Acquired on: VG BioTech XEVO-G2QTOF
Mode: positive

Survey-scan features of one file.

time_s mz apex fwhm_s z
9 97.969 4.2e1 6 -
50 122.924 1.9e3 3 -
50 124.923 2.7e2 3 -
57 383.081 2.7e2 4 -
73 68.997 8.6e1 2 -
75 130.120 9.1e1 5 -
80 116.018 4.7e1 5 -
82 130.050 4.6e1 3 -
83 84.043 7.3e1 5 -
83 179.047 4.4e2 7 -
84 308.088 2.8e2 6 -
84 308.094 3.2e2 6 -
84 233.066 8.8e1 4 -
84 144.012 5.9e1 1 -
85 162.018 1.1e2 8 -
85 76.021 8.8e1 4 -
90 111.007 6.0e1 7 -
101 68.998 3.8e1 2 -
105 136.073 1.6e2 2 -
106 165.055 1.1e2 2 -
109 132.101 1.7e2 5 -
110 86.096 6.4e2 5 -
114 132.106 7.8e1 2 -
115 202.180 2.6e2 2 -
115 142.121 1.6e2 1 -
131 164.041 4.7e1 5 -
132 117.033 9.4e1 5 -
133 89.106 1.2e2 1 -
133 89.038 9.9e1 5 -
133 72.081 1.5e2 1 -
133 252.145 1.3e2 1 -
133 251.138 4.9e2 2 -
134 163.038 4.8e2 7 -
134 117.035 7.6e1 5 -
134 145.028 2.0e2 2 -
134 135.044 1.1e2 2 -
136 93.068 5.9e1 2 -
137 103.056 7.4e1 4 -
137 167.092 6.1e1 2 -
137 121.081 2.2e2 1 -
137 120.080 1.6e3 4 1
145 252.136 7.2e1 5 -
145 164.042 1.0e2 3 -
146 89.107 1.4e2 2 -
146 72.080 1.0e2 3 -
146 163.038 9.1e2 4 -
146 251.141 7.5e2 4 1
146 117.036 7.5e1 3 -
146 234.111 2.6e2 4 -
146 135.042 2.5e2 3 -
146 164.048 3.7e1 4 -
147 145.032 1.4e2 3 -
153 160.040 2.2e2 3 -
154 206.042 8.2e1 3 -
154 188.029 7.2e1 2 -
161 177.054 7.9e2 2 1
161 145.028 4.6e2 3 -
166 709.202 1.9e2 2 -
168 188.071 5.1e2 3 -
169 146.060 6.9e2 3 -
169 118.064 3.0e2 3 -
169 115.053 8.0e1 2 -
169 144.076 1.3e2 3 -
171 163.039 1.1e3 3 -
174 295.064 1.0e2 4 -
174 448.118 1.8e2 5 -
174 691.208 1.1e2 5 -
175 295.048 4.1e1 5 -
184 117.033 2.2e3 6 -
184 107.048 2.8e2 4 -
185 89.039 1.7e3 6 1
185 90.041 1.1e2 7 -
185 77.037 9.2e1 4 -
186 135.044 2.6e3 6 1
186 107.055 1.3e2 6 -
186 163.039 8.7e3 6 -
186 145.028 3.4e3 6 1
186 79.053 9.9e1 6 -
187 77.040 1.2e2 5 -
191 147.044 1.5e2 3 -
192 79.054 3.8e1 3 -
193 117.036 1.5e2 2 -
193 89.038 1.6e2 6 -
193 145.026 2.1e2 2 -
193 146.030 5.5e1 3 -
194 135.041 1.3e2 2 -
194 164.047 4.7e1 2 -
205 163.038 2.6e3 4 1
205 145.028 1.0e3 5 1
205 135.045 7.1e2 4 -
205 117.033 6.7e2 5 1
205 89.038 6.6e2 4 -
205 107.048 2.2e2 3 -
208 96.081 3.3e2 3 -
208 240.159 3.0e3 3 1
208 140.107 1.3e3 3 -
214 236.182 3.3e2 2 -
218 852.272 7.1e1 1 -
219 804.208 7.4e1 3 -
219 934.281 1.0e2 5 -
